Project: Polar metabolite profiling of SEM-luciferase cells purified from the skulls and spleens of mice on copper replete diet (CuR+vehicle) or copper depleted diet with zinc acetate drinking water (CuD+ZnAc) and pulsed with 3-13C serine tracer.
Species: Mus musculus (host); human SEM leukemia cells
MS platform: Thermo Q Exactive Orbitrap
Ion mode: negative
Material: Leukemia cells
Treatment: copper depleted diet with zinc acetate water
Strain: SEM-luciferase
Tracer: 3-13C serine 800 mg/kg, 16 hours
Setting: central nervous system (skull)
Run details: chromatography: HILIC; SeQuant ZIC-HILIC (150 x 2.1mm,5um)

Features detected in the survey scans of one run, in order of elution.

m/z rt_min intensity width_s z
75.009 7.75 1.2e6 24 -
409.100 7.75 1.2e6 27 -
382.966 7.75 8.4e5 18 -
206.031 7.75 8.3e5 34 -
193.024 7.75 7.4e5 13 -
178.992 7.75 7.1e5 24 -
237.062 7.75 6.6e5 22 -
336.063 7.75 4.7e5 10 -
309.064 7.77 3.1e6 14 -
588.177 7.77 2.6e6 13 1
357.069 7.77 2.3e6 11 -
337.059 7.77 2.1e6 13 -
549.176 7.77 1.8e6 9 -
175.086 7.77 1.5e6 15 -
215.057 7.77 1.4e6 16 -
116.983 7.77 1.2e6 9 -
263.041 7.77 8.4e5 25 -
387.079 7.77 8.0e5 6 -
318.052 7.77 7.8e5 13 -
397.089 7.77 5.2e5 9 -
292.040 7.77 5.1e5 9 -
368.089 7.79 1.5e6 8 -
391.089 7.79 1.3e6 16 -
134.865 7.79 1.0e6 23 -
308.068 7.79 8.4e5 13 -
280.973 7.79 6.8e5 15 -
291.009 7.79 3.2e5 10 -
422.145 7.81 3.1e6 8 1
165.048 7.81 1.4e6 8 -
402.118 7.81 7.1e5 14 -
366.971 7.81 6.3e5 9 -
141.981 7.81 6.2e5 13 -
294.078 7.81 4.6e5 9 -
281.052 7.81 4.3e5 7 -
394.993 7.81 3.7e5 15 -
431.121 7.81 3.5e5 8 -
432.129 7.83 3.7e6 19 1
254.079 7.83 5.5e5 16 -
468.105 7.83 5.0e5 14 -
224.997 7.83 4.7e5 8 -
